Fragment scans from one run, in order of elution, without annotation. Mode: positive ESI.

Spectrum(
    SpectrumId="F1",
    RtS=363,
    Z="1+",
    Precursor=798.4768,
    peakList=[(89.060, 516), (103.076, 922), (111.044, 95), (123.081, 92), (133.086, 430), (147.101, 383), (155.070, 365), (173.081, 123), (177.112, 152), (217.107, 120), (219.076, 241), (397.212, 999), (398.215, 281), (429.269, 213)]
)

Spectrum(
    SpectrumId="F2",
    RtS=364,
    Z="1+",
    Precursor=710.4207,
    peakList=[(89.060, 462), (103.076, 999), (111.044, 86), (123.081, 91), (133.086, 357), (147.102, 390), (155.070, 331), (173.081, 115), (177.112, 100), (217.107, 86), (219.076, 214), (341.217, 384), (397.212, 823), (398.215, 238)]
)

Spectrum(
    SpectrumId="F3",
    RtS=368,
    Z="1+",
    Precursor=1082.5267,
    peakList=[(83.050, 69), (101.060, 35), (111.044, 196), (127.075, 42), (129.055, 75), (155.070, 999), (156.074, 95), (173.081, 338), (174.084, 30), (217.107, 235), (389.180, 61), (433.206, 45), (1065.510, 31)]
)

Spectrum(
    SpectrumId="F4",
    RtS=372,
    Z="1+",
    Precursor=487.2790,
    peakList=[(83.086, 42), (103.076, 56), (123.081, 999), (124.084, 83), (155.070, 44), (175.050, 116), (193.061, 560), (194.064, 63), (297.123, 127), (315.134, 288), (316.136, 61), (371.197, 38), (411.228, 234), (412.231, 81)]
)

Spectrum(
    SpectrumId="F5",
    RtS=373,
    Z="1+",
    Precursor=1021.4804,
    peakList=[(83.050, 82), (101.060, 52), (111.044, 235), (127.075, 50), (129.055, 104), (155.070, 999), (156.074, 82), (173.081, 459), (174.084, 39), (217.107, 296), (227.128, 37), (345.155, 46), (389.181, 89), (433.206, 55)]
)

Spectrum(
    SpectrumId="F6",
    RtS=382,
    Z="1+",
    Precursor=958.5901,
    peakList=[(83.086, 191), (103.076, 82), (123.081, 725), (155.070, 122), (175.050, 70), (193.061, 995), (194.064, 87), (297.123, 59), (315.134, 999), (316.137, 177), (371.196, 570), (372.199, 148), (453.275, 638), (454.278, 197)]
)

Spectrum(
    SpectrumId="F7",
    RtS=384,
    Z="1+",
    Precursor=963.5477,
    peakList=[(111.044, 35), (155.070, 163), (173.081, 49), (217.107, 37), (349.188, 158), (350.192, 34), (393.178, 535), (394.181, 119), (493.267, 999), (494.270, 317)]
)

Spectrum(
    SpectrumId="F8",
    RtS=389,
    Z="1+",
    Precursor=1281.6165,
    peakList=[(83.050, 81), (101.060, 41), (111.044, 216), (127.075, 49), (129.055, 79), (155.070, 999), (156.074, 77), (173.081, 317), (199.097, 33), (217.107, 221), (389.180, 68), (433.207, 46)]
)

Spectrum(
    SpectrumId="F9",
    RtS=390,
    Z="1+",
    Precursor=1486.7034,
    peakList=[(83.050, 70), (111.044, 154), (127.075, 46), (129.055, 45), (155.070, 999), (156.074, 61), (173.081, 244), (199.096, 31), (217.107, 216), (389.180, 48), (433.207, 44)]
)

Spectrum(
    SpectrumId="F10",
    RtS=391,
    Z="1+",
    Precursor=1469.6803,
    peakList=[(83.050, 82), (111.044, 168), (127.075, 47), (129.055, 52), (155.070, 999), (156.074, 66), (173.081, 239), (199.096, 32), (217.107, 207), (389.180, 48), (433.206, 38)]
)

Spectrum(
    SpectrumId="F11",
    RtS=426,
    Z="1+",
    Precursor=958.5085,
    peakList=[(89.060, 89), (103.076, 900), (111.044, 94), (147.101, 194), (155.070, 387), (173.081, 106), (217.107, 90), (268.978, 67), (283.030, 214), (285.009, 276), (286.010, 63), (297.046, 999), (298.046, 261), (299.043, 68)]
)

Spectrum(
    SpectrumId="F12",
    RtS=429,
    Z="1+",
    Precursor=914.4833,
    peakList=[(89.060, 95), (103.076, 894), (111.044, 129), (147.101, 179), (155.070, 496), (173.081, 134), (217.107, 102), (268.978, 64), (283.030, 192), (285.009, 207), (297.046, 999), (298.046, 278), (299.043, 70), (301.041, 66)]
)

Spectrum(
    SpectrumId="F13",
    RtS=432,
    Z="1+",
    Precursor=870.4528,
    peakList=[(89.060, 87), (103.076, 818), (111.044, 74), (133.086, 50), (147.102, 153), (155.070, 254), (173.081, 70), (217.107, 65), (283.030, 196), (284.030, 51), (285.009, 183), (297.046, 999), (298.046, 270), (299.044, 78)]
)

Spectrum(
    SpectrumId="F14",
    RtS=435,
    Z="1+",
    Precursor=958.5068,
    peakList=[(89.060, 105), (103.076, 929), (111.044, 121), (147.102, 203), (155.070, 518), (173.081, 143), (217.107, 113), (283.030, 216), (285.009, 252), (297.046, 999), (298.046, 268), (299.043, 76), (301.041, 72), (303.019, 67)]
)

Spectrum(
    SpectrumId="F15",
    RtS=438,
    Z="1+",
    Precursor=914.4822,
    peakList=[(89.060, 89), (103.076, 918), (111.044, 54), (147.047, 55), (147.101, 190), (155.070, 186), (283.030, 221), (285.010, 209), (286.010, 55), (297.046, 999), (298.046, 272), (299.043, 77), (301.041, 63), (341.071, 56)]
)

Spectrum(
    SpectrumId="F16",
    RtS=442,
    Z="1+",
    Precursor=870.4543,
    peakList=[(89.060, 97), (103.076, 883), (111.044, 235), (147.102, 213), (155.070, 999), (173.081, 239), (208.102, 99), (217.107, 254), (283.030, 198), (285.009, 184), (297.046, 986), (298.046, 270), (299.043, 88), (433.206, 87)]
)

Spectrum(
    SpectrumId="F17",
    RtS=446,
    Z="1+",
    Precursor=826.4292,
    peakList=[(89.060, 101), (103.076, 924), (104.079, 56), (133.086, 58), (147.047, 55), (147.101, 186), (155.070, 120), (283.030, 174), (284.031, 51), (285.009, 160), (297.046, 999), (298.046, 287), (299.043, 85), (301.041, 51)]
)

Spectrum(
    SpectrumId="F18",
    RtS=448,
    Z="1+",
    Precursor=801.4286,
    peakList=[(87.045, 11), (91.058, 9), (95.016, 13), (103.076, 192), (104.080, 14), (111.044, 15), (133.086, 20), (147.047, 17), (147.101, 37), (155.070, 52), (173.081, 20), (217.107, 17), (281.247, 14), (801.427, 999)]
)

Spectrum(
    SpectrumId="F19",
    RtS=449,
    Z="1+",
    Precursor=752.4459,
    peakList=[(87.045, 47), (89.060, 118), (103.076, 999), (104.079, 49), (115.076, 50), (133.086, 72), (147.047, 105), (147.101, 284), (159.101, 49), (207.087, 55), (221.084, 71), (239.095, 331), (240.095, 77), (752.446, 75)]
)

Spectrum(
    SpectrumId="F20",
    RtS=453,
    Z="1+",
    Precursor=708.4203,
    peakList=[(89.060, 87), (103.076, 999), (104.079, 55), (133.086, 52), (147.047, 119), (147.102, 277), (159.101, 46), (191.073, 50), (207.087, 57), (221.084, 51), (239.095, 279), (240.096, 64), (251.113, 50), (708.420, 77)]
)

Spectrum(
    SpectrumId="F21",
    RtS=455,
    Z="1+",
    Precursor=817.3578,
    peakList=[(89.060, 98), (91.058, 47), (95.016, 60), (103.076, 656), (111.044, 51), (133.086, 49), (147.047, 63), (147.102, 131), (155.070, 175), (173.081, 55), (302.060, 45), (303.057, 61), (344.975, 51), (817.367, 999)]
)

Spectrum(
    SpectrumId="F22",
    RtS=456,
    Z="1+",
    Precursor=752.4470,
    peakList=[(87.045, 45), (89.060, 161), (103.076, 999), (104.079, 55), (133.086, 83), (147.047, 90), (147.101, 280), (221.084, 55), (239.095, 292), (240.096, 61), (299.061, 211), (300.062, 131), (301.059, 94), (752.446, 55)]
)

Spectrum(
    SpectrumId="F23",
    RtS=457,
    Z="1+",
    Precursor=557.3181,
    peakList=[(87.045, 40), (89.060, 76), (95.016, 94), (103.076, 999), (104.079, 61), (115.076, 39), (133.086, 35), (147.047, 163), (147.102, 119), (167.055, 47), (169.035, 32), (181.071, 73), (191.073, 46), (207.087, 48)]
)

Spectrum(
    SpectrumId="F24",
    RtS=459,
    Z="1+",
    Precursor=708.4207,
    peakList=[(89.060, 119), (103.076, 999), (104.079, 53), (133.086, 70), (147.047, 112), (147.101, 253), (207.087, 44), (221.084, 58), (239.095, 266), (240.095, 58), (299.061, 152), (300.062, 112), (301.059, 85), (708.421, 70)]
)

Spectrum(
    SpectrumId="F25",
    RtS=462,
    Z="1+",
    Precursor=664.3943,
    peakList=[(89.060, 84), (103.076, 999), (104.079, 50), (133.086, 50), (147.047, 116), (147.102, 235), (207.087, 61), (221.084, 48), (239.095, 249), (240.095, 58), (251.113, 57), (299.061, 65), (300.062, 64), (664.394, 67)]
)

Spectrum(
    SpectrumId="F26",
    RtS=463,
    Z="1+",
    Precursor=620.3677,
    peakList=[(89.060, 60), (103.076, 999), (104.079, 50), (147.047, 103), (147.101, 279), (159.101, 43), (181.071, 56), (191.073, 46), (207.087, 98), (221.084, 49), (239.095, 225), (240.095, 54), (251.113, 96), (620.368, 64)]
)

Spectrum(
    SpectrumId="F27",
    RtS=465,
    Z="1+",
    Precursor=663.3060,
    peakList=[(89.060, 153), (91.058, 47), (103.076, 776), (133.086, 89), (147.047, 77), (147.102, 185), (221.084, 66), (239.095, 308), (240.095, 36), (281.051, 70), (283.029, 64), (299.062, 999), (300.062, 303), (301.059, 116)]
)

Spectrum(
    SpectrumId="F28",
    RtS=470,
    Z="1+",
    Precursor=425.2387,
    peakList=[(103.076, 999), (104.079, 51), (147.102, 147), (163.060, 66), (167.056, 78), (169.035, 34), (181.071, 248), (182.072, 31), (207.087, 140), (225.043, 36)]
)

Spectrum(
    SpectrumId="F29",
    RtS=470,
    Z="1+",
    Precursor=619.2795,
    peakList=[(89.060, 140), (91.058, 63), (95.016, 40), (103.076, 668), (133.086, 81), (147.047, 69), (147.101, 162), (221.084, 54), (239.095, 300), (281.051, 67), (283.029, 76), (299.061, 999), (300.062, 302), (301.059, 109)]
)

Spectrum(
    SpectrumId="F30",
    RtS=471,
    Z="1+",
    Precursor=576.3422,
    peakList=[(89.060, 168), (103.076, 999), (104.079, 56), (133.086, 121), (147.102, 264), (181.071, 62), (207.087, 140), (239.095, 196), (240.095, 48), (251.113, 96), (299.062, 121), (300.062, 108), (301.059, 79), (309.279, 240)]
)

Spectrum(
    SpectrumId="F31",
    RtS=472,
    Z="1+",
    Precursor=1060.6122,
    peakList=[(89.061, 46), (91.058, 32), (95.017, 37), (103.076, 999), (104.079, 49), (147.047, 68), (147.101, 247), (155.070, 32), (181.071, 57), (207.087, 79), (225.043, 120), (227.025, 33), (251.112, 49), (311.098, 47)]
)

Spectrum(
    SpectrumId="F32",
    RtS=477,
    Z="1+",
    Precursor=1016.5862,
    peakList=[(87.045, 30), (89.060, 45), (91.058, 35), (103.076, 999), (104.079, 47), (147.047, 57), (147.102, 261), (155.070, 34), (181.074, 37), (207.087, 50), (225.043, 113), (227.021, 38), (251.113, 41), (311.098, 74)]
)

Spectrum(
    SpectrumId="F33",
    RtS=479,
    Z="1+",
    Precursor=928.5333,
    peakList=[(103.076, 999), (104.079, 44), (147.047, 44), (147.102, 268), (181.071, 71), (207.087, 104), (225.043, 72), (251.113, 68)]
)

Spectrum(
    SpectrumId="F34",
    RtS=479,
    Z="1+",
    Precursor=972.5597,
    peakList=[(89.060, 37), (91.058, 31), (103.076, 999), (104.079, 45), (147.047, 52), (147.102, 245), (155.070, 37), (181.071, 58), (207.087, 71), (225.043, 107), (251.113, 47), (311.098, 44)]
)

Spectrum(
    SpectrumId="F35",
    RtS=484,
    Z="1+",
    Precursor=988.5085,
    peakList=[(89.060, 82), (91.058, 102), (95.016, 48), (103.076, 999), (104.079, 51), (107.053, 108), (133.086, 46), (147.047, 57), (147.101, 221), (155.070, 61), (285.009, 75), (359.027, 111), (371.065, 459), (372.065, 165)]
)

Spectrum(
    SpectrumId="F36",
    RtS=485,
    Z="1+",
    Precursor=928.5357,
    peakList=[(89.060, 40), (91.058, 39), (103.076, 999), (104.079, 51), (147.047, 44), (147.101, 215), (155.070, 33), (181.071, 42), (207.087, 50), (225.043, 105), (227.022, 32), (251.113, 38), (311.098, 60)]
)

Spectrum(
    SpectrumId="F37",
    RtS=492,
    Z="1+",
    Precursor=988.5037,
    peakList=[(89.060, 82), (91.058, 106), (95.016, 65), (103.076, 999), (104.080, 50), (107.053, 72), (133.086, 49), (147.047, 85), (147.102, 190), (155.072, 57), (285.010, 59), (359.028, 82), (371.065, 387), (372.065, 133)]
)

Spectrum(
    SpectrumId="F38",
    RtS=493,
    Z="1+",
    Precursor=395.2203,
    peakList=[(116.973, 351), (116.986, 245), (158.995, 316), (173.011, 593), (174.990, 769), (177.008, 499), (189.006, 889), (203.021, 282), (313.168, 251), (331.178, 999), (333.173, 359), (349.188, 834), (351.184, 305), (367.199, 275)]
)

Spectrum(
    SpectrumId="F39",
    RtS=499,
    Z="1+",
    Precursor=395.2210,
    peakList=[(116.972, 357), (116.985, 280), (158.995, 270), (173.011, 565), (174.990, 785), (177.008, 481), (189.006, 887), (203.021, 297), (331.178, 999), (332.180, 238), (333.173, 356), (349.188, 830), (351.184, 319), (367.199, 300)]
)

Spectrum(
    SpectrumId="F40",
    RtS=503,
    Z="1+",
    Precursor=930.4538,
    peakList=[(89.060, 157), (91.058, 425), (103.076, 835), (133.086, 99), (147.101, 233), (268.978, 102), (285.009, 499), (286.010, 123), (303.020, 90), (355.070, 999), (356.070, 335), (357.068, 124), (373.080, 151), (374.080, 62)]
)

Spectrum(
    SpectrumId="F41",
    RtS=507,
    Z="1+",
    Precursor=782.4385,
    peakList=[(89.060, 82), (91.058, 37), (103.076, 999), (104.079, 48), (115.075, 39), (133.086, 46), (147.047, 108), (147.101, 250), (191.073, 45), (225.043, 298), (226.043, 58), (227.022, 45), (237.079, 65), (782.438, 55)]
)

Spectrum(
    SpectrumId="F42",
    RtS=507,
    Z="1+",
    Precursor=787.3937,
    peakList=[(87.045, 12), (89.060, 31), (91.058, 11), (95.016, 16), (103.076, 245), (104.079, 17), (133.086, 19), (147.047, 19), (147.101, 54), (155.070, 8), (225.043, 12), (787.393, 999)]
)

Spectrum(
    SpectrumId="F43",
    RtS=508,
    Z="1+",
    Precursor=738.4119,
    peakList=[(89.060, 75), (91.058, 47), (103.076, 999), (104.079, 48), (133.086, 44), (147.047, 119), (147.101, 240), (191.073, 42), (225.043, 257), (226.043, 48), (227.022, 41), (237.079, 78), (255.090, 38), (738.411, 51)]
)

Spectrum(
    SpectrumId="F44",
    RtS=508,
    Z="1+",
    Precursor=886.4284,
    peakList=[(89.060, 161), (91.058, 447), (103.076, 999), (133.086, 103), (147.101, 250), (268.978, 85), (285.009, 498), (286.010, 123), (303.020, 86), (309.279, 135), (355.070, 983), (356.070, 343), (357.068, 123), (373.080, 151)]
)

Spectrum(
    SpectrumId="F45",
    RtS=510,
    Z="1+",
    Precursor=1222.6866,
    peakList=[(87.045, 34), (89.061, 60), (95.016, 36), (103.076, 999), (104.080, 32), (147.047, 79), (147.102, 272), (159.102, 31), (181.074, 40), (191.073, 40), (207.090, 51), (225.043, 43), (237.079, 50), (299.061, 109)]
)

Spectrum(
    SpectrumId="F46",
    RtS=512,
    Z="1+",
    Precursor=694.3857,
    peakList=[(89.060, 55), (91.058, 37), (103.076, 999), (104.079, 48), (147.047, 95), (147.101, 261), (191.073, 46), (207.087, 47), (225.043, 233), (226.043, 40), (227.022, 39), (237.079, 108), (255.089, 49), (694.386, 44)]
)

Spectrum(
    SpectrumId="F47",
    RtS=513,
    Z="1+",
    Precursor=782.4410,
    peakList=[(89.060, 108), (91.058, 91), (103.076, 999), (104.079, 50), (133.086, 58), (147.047, 108), (147.101, 272), (191.073, 44), (225.043, 270), (226.043, 56), (227.022, 46), (237.079, 47), (355.070, 54), (782.438, 45)]
)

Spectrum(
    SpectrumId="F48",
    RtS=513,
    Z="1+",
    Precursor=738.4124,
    peakList=[(89.060, 71), (91.058, 49), (103.076, 999), (104.079, 43), (115.076, 41), (147.047, 118), (147.102, 219), (191.073, 41), (225.043, 291), (226.043, 51), (227.022, 43), (237.079, 89), (249.079, 42), (738.412, 41)]
)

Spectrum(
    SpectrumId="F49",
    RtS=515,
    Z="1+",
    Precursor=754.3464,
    peakList=[(89.060, 88), (91.058, 443), (103.076, 529), (133.086, 57), (147.102, 141), (268.978, 89), (285.009, 480), (286.010, 126), (303.020, 70), (309.279, 67), (355.070, 999), (356.070, 370), (357.068, 120), (373.080, 139)]
)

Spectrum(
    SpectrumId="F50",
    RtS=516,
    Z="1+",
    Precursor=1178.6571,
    peakList=[(87.045, 35), (89.060, 56), (103.076, 999), (104.079, 38), (115.076, 33), (133.088, 33), (147.047, 64), (147.102, 263), (181.071, 42), (207.090, 48), (225.047, 41), (237.083, 52), (251.112, 30), (299.061, 113)]
)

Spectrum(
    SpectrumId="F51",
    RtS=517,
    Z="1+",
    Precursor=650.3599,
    peakList=[(89.060, 39), (91.058, 35), (103.076, 999), (104.079, 47), (147.047, 35), (147.101, 243), (181.071, 44), (207.087, 68), (225.043, 206), (226.043, 40), (237.079, 134), (251.113, 41), (255.090, 55), (281.105, 50)]
)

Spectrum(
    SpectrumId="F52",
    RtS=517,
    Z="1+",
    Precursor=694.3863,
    peakList=[(89.060, 49), (91.058, 44), (103.076, 999), (104.079, 47), (147.047, 105), (147.101, 271), (191.073, 44), (207.087, 53), (225.043, 246), (226.043, 40), (237.079, 112), (251.113, 44), (255.090, 49), (694.386, 49)]
)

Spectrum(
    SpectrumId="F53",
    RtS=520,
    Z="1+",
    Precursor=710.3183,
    peakList=[(89.060, 103), (91.058, 457), (103.076, 682), (133.086, 67), (147.101, 182), (268.978, 90), (285.009, 451), (286.010, 107), (309.278, 550), (310.282, 121), (355.070, 999), (356.070, 384), (357.068, 136), (373.080, 145)]
)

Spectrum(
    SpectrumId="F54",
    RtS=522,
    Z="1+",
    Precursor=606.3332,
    peakList=[(89.060, 46), (91.058, 39), (103.076, 999), (104.079, 53), (123.081, 50), (147.101, 304), (181.071, 57), (207.087, 102), (225.043, 166), (226.043, 32), (237.079, 156), (238.080, 39), (255.090, 66), (281.105, 56)]
)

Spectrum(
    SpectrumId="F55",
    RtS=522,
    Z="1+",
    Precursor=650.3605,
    peakList=[(89.060, 56), (91.058, 72), (103.076, 999), (104.079, 51), (147.101, 244), (207.087, 66), (225.043, 223), (226.043, 42), (237.079, 128), (251.113, 43), (255.090, 58), (281.105, 46), (281.247, 44), (309.278, 70)]
)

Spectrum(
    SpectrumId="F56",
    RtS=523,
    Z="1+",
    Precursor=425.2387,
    peakList=[(87.045, 36), (89.061, 31), (103.076, 999), (104.080, 52), (147.102, 125), (163.060, 66), (167.055, 83), (181.071, 224), (207.087, 131), (225.043, 38)]
)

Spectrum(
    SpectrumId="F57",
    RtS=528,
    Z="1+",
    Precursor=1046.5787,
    peakList=[(89.060, 44), (95.017, 31), (103.076, 999), (104.080, 48), (147.047, 47), (147.102, 222), (167.055, 36), (181.071, 43), (207.087, 37), (225.043, 38), (237.079, 49), (299.062, 144), (300.062, 41)]
)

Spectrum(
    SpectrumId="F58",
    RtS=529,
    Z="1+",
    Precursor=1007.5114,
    peakList=[(87.045, 42), (89.060, 103), (91.059, 35), (95.017, 63), (103.076, 917), (104.080, 63), (133.086, 66), (147.047, 65), (147.101, 223), (225.046, 33), (299.064, 35), (1007.507, 999)]
)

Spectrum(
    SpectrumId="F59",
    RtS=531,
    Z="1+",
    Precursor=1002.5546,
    peakList=[(89.060, 43), (103.076, 999), (104.079, 46), (147.047, 45), (147.102, 240), (181.071, 44), (207.087, 35), (225.043, 40), (237.079, 48), (299.062, 122), (300.062, 31)]
)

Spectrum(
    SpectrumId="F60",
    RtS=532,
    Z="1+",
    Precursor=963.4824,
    peakList=[(87.044, 39), (89.060, 91), (91.058, 26), (95.017, 60), (103.076, 821), (104.079, 44), (133.086, 35), (147.047, 61), (147.102, 167), (167.055, 25), (225.043, 37), (299.062, 36), (963.480, 999)]
)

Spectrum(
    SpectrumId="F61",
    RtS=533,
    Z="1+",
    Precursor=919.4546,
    peakList=[(87.045, 29), (89.060, 80), (91.058, 26), (95.016, 39), (103.076, 723), (104.079, 46), (133.086, 39), (147.047, 52), (147.102, 158), (155.070, 23), (225.044, 35), (299.062, 24), (919.454, 999)]
)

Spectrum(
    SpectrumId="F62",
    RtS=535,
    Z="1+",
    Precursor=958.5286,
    peakList=[(89.060, 47), (95.016, 30), (103.076, 999), (104.079, 49), (147.047, 50), (147.101, 230), (167.055, 32), (181.071, 39), (207.087, 36), (225.043, 45), (237.079, 44), (299.062, 130), (300.062, 35)]
)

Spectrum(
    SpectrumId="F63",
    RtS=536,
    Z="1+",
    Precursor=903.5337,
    peakList=[(87.045, 49), (89.060, 118), (95.016, 72), (103.076, 999), (104.079, 49), (133.086, 61), (147.047, 79), (147.102, 212), (155.070, 42), (225.043, 48), (348.181, 55), (551.355, 42), (725.397, 58), (903.533, 762)]
)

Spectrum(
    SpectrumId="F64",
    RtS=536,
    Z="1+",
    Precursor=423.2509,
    peakList=[(103.076, 345), (116.972, 254), (158.995, 281), (173.011, 484), (174.990, 721), (177.008, 442), (187.029, 248), (189.006, 911), (203.021, 352), (341.198, 291), (359.209, 999), (360.212, 264), (361.204, 317), (377.220, 662)]
)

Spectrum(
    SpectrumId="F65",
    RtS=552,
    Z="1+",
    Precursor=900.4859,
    peakList=[(87.045, 43), (89.060, 107), (95.016, 44), (103.076, 999), (104.079, 50), (133.086, 65), (147.047, 84), (147.102, 239), (149.045, 47), (167.055, 140), (191.073, 38), (225.043, 54), (299.062, 169), (300.062, 48)]
)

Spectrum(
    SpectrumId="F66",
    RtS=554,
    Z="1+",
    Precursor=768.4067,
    peakList=[(89.060, 55), (95.016, 31), (103.076, 999), (104.079, 48), (147.047, 74), (147.102, 251), (149.045, 38), (167.055, 120), (191.073, 32), (225.043, 49), (237.079, 62), (299.061, 124), (300.062, 31), (311.097, 40)]
)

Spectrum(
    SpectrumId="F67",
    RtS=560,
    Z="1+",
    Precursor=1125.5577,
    peakList=[(87.045, 39), (89.060, 98), (95.017, 37), (103.076, 773), (104.079, 50), (133.086, 65), (147.049, 36), (147.102, 166), (255.232, 999), (281.247, 58), (283.263, 62), (309.246, 43), (309.278, 716), (1125.552, 706)]
)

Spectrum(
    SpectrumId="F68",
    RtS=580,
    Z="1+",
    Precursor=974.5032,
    peakList=[(87.045, 42), (89.060, 90), (91.058, 54), (95.016, 46), (103.076, 999), (104.080, 43), (115.076, 45), (133.086, 50), (147.047, 93), (147.102, 243), (167.055, 77), (225.043, 40), (239.095, 181), (299.062, 109)]
)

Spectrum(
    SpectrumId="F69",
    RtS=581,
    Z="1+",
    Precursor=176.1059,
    peakList=[(82.053, 362), (93.045, 118), (94.053, 167), (95.061, 292), (108.069, 97), (122.072, 90), (134.071, 602), (135.067, 206), (135.079, 999), (136.074, 131), (136.086, 179), (137.082, 97), (161.082, 107), (176.106, 607)]
)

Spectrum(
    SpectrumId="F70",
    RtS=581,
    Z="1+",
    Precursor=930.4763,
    peakList=[(89.060, 78), (91.058, 54), (95.016, 43), (103.076, 999), (104.079, 50), (133.086, 46), (147.047, 107), (147.102, 241), (167.055, 70), (191.073, 42), (225.043, 42), (237.079, 39), (239.095, 177), (299.061, 113)]
)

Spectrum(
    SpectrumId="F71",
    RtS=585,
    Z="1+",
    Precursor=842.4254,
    peakList=[(89.060, 53), (91.058, 47), (95.016, 39), (103.076, 999), (104.079, 44), (147.047, 90), (147.101, 242), (167.055, 66), (191.073, 37), (225.043, 41), (237.079, 65), (239.095, 132), (299.061, 101), (311.098, 33)]
)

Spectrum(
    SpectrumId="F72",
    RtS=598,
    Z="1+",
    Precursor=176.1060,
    peakList=[(82.053, 309), (93.045, 84), (94.053, 135), (95.061, 230), (108.069, 93), (120.056, 59), (122.072, 76), (134.071, 540), (135.079, 999), (136.074, 82), (136.086, 144), (153.090, 73), (161.082, 90), (176.106, 627)]
)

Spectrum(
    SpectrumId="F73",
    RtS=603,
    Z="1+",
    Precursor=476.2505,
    peakList=[(85.077, 34), (111.045, 106), (155.070, 706), (156.075, 31), (173.081, 200), (200.237, 999), (201.244, 174), (217.111, 116), (389.188, 89), (390.187, 33), (433.207, 505), (434.209, 157)]
)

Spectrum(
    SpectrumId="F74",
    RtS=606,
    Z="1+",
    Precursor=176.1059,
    peakList=[(82.053, 372), (93.045, 94), (94.053, 171), (95.061, 255), (108.068, 94), (120.056, 72), (122.071, 62), (134.071, 577), (135.079, 999), (136.074, 61), (136.086, 130), (153.090, 70), (161.082, 106), (176.106, 616)]
)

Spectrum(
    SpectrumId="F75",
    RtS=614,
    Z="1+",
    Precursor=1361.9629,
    peakList=[(87.045, 37), (89.061, 81), (103.076, 861), (147.048, 46), (147.101, 170), (309.281, 89), (1079.703, 32), (1080.717, 27), (1361.963, 999)]
)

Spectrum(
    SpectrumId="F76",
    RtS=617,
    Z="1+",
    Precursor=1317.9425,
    peakList=[(89.060, 35), (103.076, 393), (147.048, 38), (147.102, 109), (225.043, 16), (255.232, 13), (299.063, 16), (309.281, 43), (310.285, 46), (311.290, 15), (1035.687, 40), (1036.676, 19), (1317.936, 999)]
)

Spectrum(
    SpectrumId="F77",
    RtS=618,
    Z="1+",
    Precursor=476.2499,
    peakList=[(83.050, 38), (111.046, 92), (155.070, 999), (156.075, 74), (173.081, 288), (200.237, 933), (201.244, 284), (217.108, 201), (261.135, 41), (389.186, 96), (433.207, 794), (434.210, 194)]
)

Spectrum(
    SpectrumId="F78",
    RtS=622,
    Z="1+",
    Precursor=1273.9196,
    peakList=[(89.061, 28), (95.016, 12), (103.076, 277), (147.048, 11), (147.102, 71), (225.043, 13), (227.022, 9), (299.066, 11), (309.282, 40), (310.285, 33), (311.287, 14), (991.662, 56), (992.653, 9), (1273.910, 999)]
)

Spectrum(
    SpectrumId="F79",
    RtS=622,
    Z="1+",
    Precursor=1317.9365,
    peakList=[(89.061, 63), (95.017, 21), (103.076, 664), (104.080, 23), (147.102, 159), (225.047, 20), (309.283, 65), (310.286, 34), (311.293, 23), (1035.687, 31), (1317.934, 999)]
)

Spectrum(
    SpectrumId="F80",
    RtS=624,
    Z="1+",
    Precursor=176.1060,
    peakList=[(82.053, 405), (93.045, 88), (94.053, 143), (95.061, 261), (108.069, 89), (120.056, 75), (122.072, 83), (134.071, 541), (135.079, 999), (136.074, 79), (136.086, 165), (153.090, 75), (161.082, 107), (176.106, 719)]
)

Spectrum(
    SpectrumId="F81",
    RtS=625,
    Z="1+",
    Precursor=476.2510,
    peakList=[(85.077, 47), (111.046, 148), (127.076, 32), (129.056, 35), (155.070, 919), (156.075, 68), (173.083, 175), (200.237, 999), (201.241, 254), (217.111, 151), (389.187, 107), (433.207, 783), (434.210, 170)]
)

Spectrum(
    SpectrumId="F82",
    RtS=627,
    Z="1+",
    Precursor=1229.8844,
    peakList=[(89.061, 27), (103.076, 239), (133.086, 8), (147.048, 8), (147.102, 47), (299.063, 9), (309.279, 34), (310.282, 30), (311.287, 16), (947.623, 38), (948.635, 22), (1229.884, 999)]
)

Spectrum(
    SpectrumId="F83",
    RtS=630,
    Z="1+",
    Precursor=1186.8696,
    peakList=[(89.060, 53), (95.017, 30), (103.076, 535), (104.080, 34), (147.049, 31), (147.101, 116), (225.045, 21), (299.068, 33), (903.615, 35), (1186.859, 999)]
)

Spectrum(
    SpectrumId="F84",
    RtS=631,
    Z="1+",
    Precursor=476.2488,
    peakList=[(83.050, 49), (111.046, 138), (127.077, 41), (155.070, 999), (156.076, 103), (173.081, 245), (200.237, 984), (201.240, 224), (217.090, 34), (217.110, 150), (261.137, 36), (389.180, 164), (433.207, 858), (434.211, 234)]
)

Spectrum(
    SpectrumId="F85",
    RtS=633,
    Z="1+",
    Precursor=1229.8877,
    peakList=[(89.061, 27), (103.076, 303), (104.079, 10), (147.048, 10), (147.102, 50), (309.280, 38), (310.285, 36), (947.629, 34), (1229.884, 999)]
)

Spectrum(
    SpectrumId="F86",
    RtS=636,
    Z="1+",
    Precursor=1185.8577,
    peakList=[(89.061, 14), (103.076, 225), (104.080, 8), (133.087, 8), (147.102, 45), (167.057, 8), (225.045, 10), (299.066, 8), (309.284, 24), (310.283, 33), (311.293, 21), (903.617, 31), (904.618, 20), (1185.857, 999)]
)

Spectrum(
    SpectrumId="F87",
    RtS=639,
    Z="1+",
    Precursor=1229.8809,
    peakList=[(89.061, 74), (95.017, 66), (103.076, 774), (133.087, 30), (147.048, 40), (147.101, 211), (310.282, 24), (1229.885, 999)]
)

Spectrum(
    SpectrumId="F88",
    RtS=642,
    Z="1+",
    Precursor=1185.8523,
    peakList=[(89.061, 44), (95.017, 16), (103.076, 331), (133.087, 12), (147.048, 11), (147.102, 79), (309.280, 12), (310.285, 15), (311.293, 10), (903.609, 33), (904.606, 11), (1185.858, 999)]
)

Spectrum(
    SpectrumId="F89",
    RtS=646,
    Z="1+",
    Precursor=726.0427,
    peakList=[(87.045, 36), (89.061, 95), (91.059, 95), (103.076, 999), (104.080, 40), (133.087, 38), (147.102, 176), (167.058, 119), (225.047, 96), (239.097, 66), (255.231, 176), (299.066, 33), (309.279, 149), (407.230, 38)]
)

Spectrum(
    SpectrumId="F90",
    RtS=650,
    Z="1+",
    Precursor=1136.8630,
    peakList=[(81.071, 34), (95.086, 44), (103.076, 114), (309.279, 999), (310.282, 211)]
)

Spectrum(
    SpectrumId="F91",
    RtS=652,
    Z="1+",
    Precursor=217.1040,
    peakList=[(83.050, 162), (89.061, 101), (101.061, 151), (110.072, 121), (111.044, 539), (126.129, 93), (129.055, 253), (155.070, 999), (156.074, 101), (172.133, 171), (173.081, 806), (174.085, 100), (175.098, 126), (199.097, 90)]
)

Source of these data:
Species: Homo sapiens
MS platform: Q Exactive
Preparation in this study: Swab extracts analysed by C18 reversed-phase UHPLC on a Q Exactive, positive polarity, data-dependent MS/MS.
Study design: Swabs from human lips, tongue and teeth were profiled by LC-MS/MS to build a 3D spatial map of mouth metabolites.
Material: mouth swab
Method: C18 RP-UHPLC, Q Exactive, positive mode
Data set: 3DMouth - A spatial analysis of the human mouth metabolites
